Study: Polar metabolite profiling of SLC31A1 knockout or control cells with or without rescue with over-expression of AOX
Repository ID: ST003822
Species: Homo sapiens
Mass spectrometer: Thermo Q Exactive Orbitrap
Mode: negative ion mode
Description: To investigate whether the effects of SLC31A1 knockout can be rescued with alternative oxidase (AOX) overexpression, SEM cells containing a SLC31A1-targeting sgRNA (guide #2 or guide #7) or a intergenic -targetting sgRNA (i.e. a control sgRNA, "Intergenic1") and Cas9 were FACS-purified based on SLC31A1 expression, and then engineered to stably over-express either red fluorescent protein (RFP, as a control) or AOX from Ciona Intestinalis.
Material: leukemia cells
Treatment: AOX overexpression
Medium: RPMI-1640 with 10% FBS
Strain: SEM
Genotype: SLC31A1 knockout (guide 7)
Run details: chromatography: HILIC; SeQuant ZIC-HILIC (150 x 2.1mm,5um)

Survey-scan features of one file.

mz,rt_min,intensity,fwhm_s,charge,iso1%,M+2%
260.923,3.06,3.8e5,18,-,-,-
184.969,3.06,2.8e5,13,-,-,-
333.092,3.06,2.3e5,9,-,-,-
275.988,3.06,2.3e5,14,-,-,-
141.955,3.06,2.2e5,18,-,-,-
162.993,3.06,1.7e5,60,-,-,-
763.566,3.06,1.7e5,6,-,-,-
149.042,3.06,1.6e5,30,-,-,-
341.100,3.06,1.3e5,24,-,-,-
456.972,3.06,1.2e5,19,-,-,-
199.960,3.06,1.2e5,6,-,-,-
143.035,3.06,1.1e5,21,-,-,-
229.036,3.06,9.8e4,4,-,-,-
548.966,3.06,9.5e4,21,-,-,-
426.891,3.08,6.7e5,8,-,-,-
341.957,3.08,1.3e5,13,-,-,-
135.030,3.09,1.1e6,21,-,-,-
122.003,3.09,8.2e5,49,-,-,-
154.015,3.09,7.1e5,28,-,-,-
120.009,3.09,5.1e5,68,-,-,-
216.933,3.09,3.3e5,25,-,-,-
139.964,3.09,3.0e5,13,-,-,-
179.056,3.09,2.1e5,18,-,-,-
169.008,3.09,1.9e5,19,-,-,-
145.051,3.09,1.9e5,15,-,-,-
150.999,3.09,1.4e5,21,-,-,-
209.009,3.09,1.0e5,9,-,-,-
301.995,3.09,8.6e4,7,-,-,-
340.954,3.11,1.1e6,21,-,-,-
89.024,3.11,1.1e6,18,-,-,-
127.004,3.11,3.0e5,52,-,-,-
186.965,3.11,2.6e5,6,-,-,-
347.054,3.11,2.0e5,19,-,-,-
552.936,3.11,1.5e5,11,-,-,-
221.022,3.11,1.5e5,6,-,-,-
113.960,3.11,1.4e5,9,-,-,-
177.997,3.11,1.4e5,6,-,-,-
368.974,3.11,1.3e5,21,-,-,-
323.984,3.11,8.3e4,15,-,-,-
274.984,3.14,1.5e6,28,-,-,-
346.051,3.14,1.1e6,28,-,-,-
153.988,3.14,3.8e5,6,-,-,-
152.983,3.14,3.1e5,12,-,-,-
184.955,3.14,3.1e5,7,-,-,-
167.959,3.14,2.7e5,12,-,-,-
414.920,3.14,2.4e5,22,-,-,-
124.003,3.14,2.3e5,57,-,-,-
144.959,3.14,1.9e5,9,-,-,-
178.929,3.14,1.7e5,7,-,-,-
370.036,3.14,1.6e5,12,-,-,-
325.020,3.14,1.2e5,13,-,-,-
192.030,3.14,1.1e5,6,-,-,-
322.981,3.16,2.5e5,31,-,-,-
170.958,3.16,1.2e6,38,-,-,-
151.005,3.16,4.9e5,71,-,-,-
856.886,3.16,4.3e5,15,-,-,-
165.997,3.16,3.8e5,62,-,-,-
87.045,3.16,3.7e5,18,-,-,-
200.956,3.16,3.4e5,15,-,-,-
106.736,3.16,2.9e5,19,-,-,-
431.933,3.16,2.5e5,13,-,-,-
192.049,3.16,2.2e5,15,-,-,-
148.945,3.16,1.8e5,6,-,-,-
184.895,3.16,1.6e5,7,-,-,-
854.889,3.19,1.4e6,15,1,41,-
128.964,3.19,1.1e6,25,-,-,-
430.931,3.19,7.6e5,32,-,-,-
106.996,3.19,4.5e5,12,-,-,-
151.998,3.19,4.0e5,10,-,-,-
133.995,3.19,3.9e5,67,-,-,-
302.967,3.19,3.8e5,19,-,-,-
426.977,3.19,3.7e5,10,-,-,-
448.921,3.19,3.3e5,16,-,-,-
886.860,3.19,3.1e5,13,-,-,-
85.030,3.19,3.1e5,39,-,-,-
398.002,3.19,2.1e5,13,-,-,-
109.987,3.19,2.1e5,12,-,-,-
140.971,3.19,2.0e5,10,-,-,-
308.960,3.19,2.0e5,14,-,-,-
294.961,3.20,1.3e6,38,1,12,-
290.957,3.20,3.3e5,14,-,-,-
291.957,3.21,1.4e6,45,-,-,-
426.962,3.21,6.8e5,15,-,-,-
94.996,3.21,5.2e5,6,-,-,-
211.073,3.21,5.2e5,10,-,-,-
127.976,3.21,3.0e5,9,-,-,-
133.051,3.21,2.8e5,15,-,-,-
427.173,3.21,2.2e5,7,-,-,-
166.985,3.21,2.2e5,16,-,-,-
96.977,3.21,1.8e5,12,-,-,-
185.028,3.21,1.5e5,13,-,-,-
293.968,3.23,1.2e6,28,-,-,-
114.968,3.23,6.6e5,25,-,-,-
212.965,3.23,5.4e5,19,-,-,-
184.970,3.23,4.5e5,12,-,-,-
148.024,3.23,2.8e5,10,-,-,-
155.963,3.26,4.5e5,18,-,-,-
378.988,3.26,3.0e5,6,-,-,-
335.947,3.28,1.6e5,17,-,-,-
258.091,3.28,7.4e5,4,-,-,-
520.964,3.28,6.7e5,5,-,-,-
87.885,3.28,6.5e5,6,-,-,-
122.995,3.28,5.6e5,6,-,-,-
181.992,3.28,4.8e5,28,-,-,-
257.875,3.28,4.4e5,6,-,-,-
268.047,3.28,4.0e5,18,-,-,-
94.996,3.31,1.1e6,6,-,-,-
123.009,3.31,1.1e6,25,-,-,-
156.966,3.31,8.0e5,22,-,-,-
230.947,3.31,7.8e5,28,-,-,-
139.964,3.31,6.3e5,12,-,-,-
174.002,3.31,5.2e5,6,-,-,-
145.014,3.31,4.1e5,132,-,-,-
384.944,3.31,3.9e5,18,-,-,-
619.961,3.31,3.5e5,7,-,-,-
620.956,3.31,2.4e5,4,-,-,-
302.016,3.31,1.9e5,4,-,-,-
339.962,3.33,1.2e6,35,-,-,-
73.029,3.33,8.2e5,10,-,-,-
83.014,3.33,7.6e5,53,-,-,-
220.019,3.36,1.2e6,76,-,-,-
153.007,3.36,6.3e5,23,-,-,-
229.954,3.36,5.9e5,28,-,-,-
151.994,3.36,5.6e5,9,-,-,-
108.003,3.36,5.6e5,6,-,-,-
228.997,3.36,4.9e5,6,-,-,-
156.996,3.36,4.3e5,6,-,-,-
398.957,3.38,1.7e6,7,-,-,-
824.912,3.38,1.6e6,10,-,-,-
306.967,3.38,1.5e6,7,-,-,-
307.003,3.38,1.1e6,6,-,-,-
136.994,3.38,8.4e5,21,-,-,-
136.004,3.38,7.5e5,23,-,-,-
117.019,3.38,7.1e5,6,-,-,-
416.947,3.38,6.3e5,5,-,-,-
383.951,3.38,5.8e5,6,-,-,-
258.025,3.40,6.4e5,4,-,-,-
87.996,3.41,8.6e5,10,-,-,-
399.965,3.42,4.8e5,10,-,-,-
195.004,3.43,1.5e6,4,-,-,-
185.961,3.43,1.0e6,31,-,-,-
201.002,3.43,8.0e5,9,-,-,-
234.985,3.43,5.8e5,8,-,-,-
215.988,3.45,1.2e6,7,-,-,-
235.978,3.45,9.8e5,15,-,-,-
176.984,3.45,8.1e5,7,-,-,-
241.975,3.45,5.4e5,6,-,-,-
121.041,3.48,1.4e6,21,-,-,-
168.046,3.48,1.1e6,10,-,-,-
122.994,3.48,9.6e5,6,-,-,-
167.989,3.50,9.7e5,43,-,-,-
173.007,3.50,9.2e5,6,-,-,-
243.989,3.50,8.5e5,6,-,-,-
155.976,3.50,7.5e5,7,-,-,-
78.906,3.50,5.9e5,12,-,-,-
257.937,3.52,1.2e6,3,-,-,-
87.996,3.53,1.2e6,6,-,-,-
169.995,3.53,1.0e6,7,-,-,-
151.051,3.53,9.6e5,7,-,-,-
306.843,3.53,6.8e5,6,-,-,-
302.015,3.53,6.3e5,8,-,-,-
188.984,3.55,1.3e6,7,-,-,-
175.982,3.55,1.2e6,6,-,-,-
76.748,3.55,5.9e5,6,-,-,-
185.961,3.58,1.3e6,9,-,-,-
165.067,3.60,1.1e6,9,-,-,-
198.986,3.60,8.8e5,7,-,-,-
228.997,3.60,8.3e5,10,-,-,-
260.013,3.62,7.6e5,18,-,-,-
229.016,3.62,1.3e6,6,-,-,-
275.013,3.62,1.1e6,9,-,-,-
394.747,3.64,1.4e6,4,-,-,-
257.865,3.64,1.3e6,3,-,-,-
353.975,3.65,1.7e6,19,-,-,-
242.005,3.65,7.5e5,4,-,-,-
176.018,3.67,1.2e6,6,-,-,-
147.020,3.70,1.6e6,6,-,-,-
302.015,3.70,1.1e6,8,-,-,-
258.025,3.72,1.7e6,8,-,-,-
156.996,3.72,7.3e5,10,-,-,-
259.949,3.74,6.6e5,9,-,-,-
255.234,3.74,6.5e5,15,-,-,-
257.937,3.77,1.7e6,7,-,-,-
167.988,3.80,1.2e6,7,-,-,-
306.844,3.80,8.8e5,5,-,-,-
175.025,3.82,1.2e6,9,-,-,-
230.995,3.82,1.1e6,15,-,-,-
200.984,3.85,1.7e6,10,-,-,-
305.979,3.85,1.2e6,7,-,-,-
618.958,3.86,1.2e6,6,-,-,-
310.977,3.87,1.6e6,3,-,-,-
139.030,3.87,9.9e5,13,-,-,-
156.959,3.89,1.6e6,16,-,-,-
303.957,3.91,7.9e5,9,-,-,-
150.990,3.92,8.8e5,7,-,-,-
141.985,3.94,1.3e6,7,-,-,-
76.748,3.94,1.0e6,19,-,-,-
108.003,3.99,1.6e6,16,-,-,-
215.988,3.99,1.6e6,25,-,-,-
259.949,4.01,5.7e5,7,-,-,-
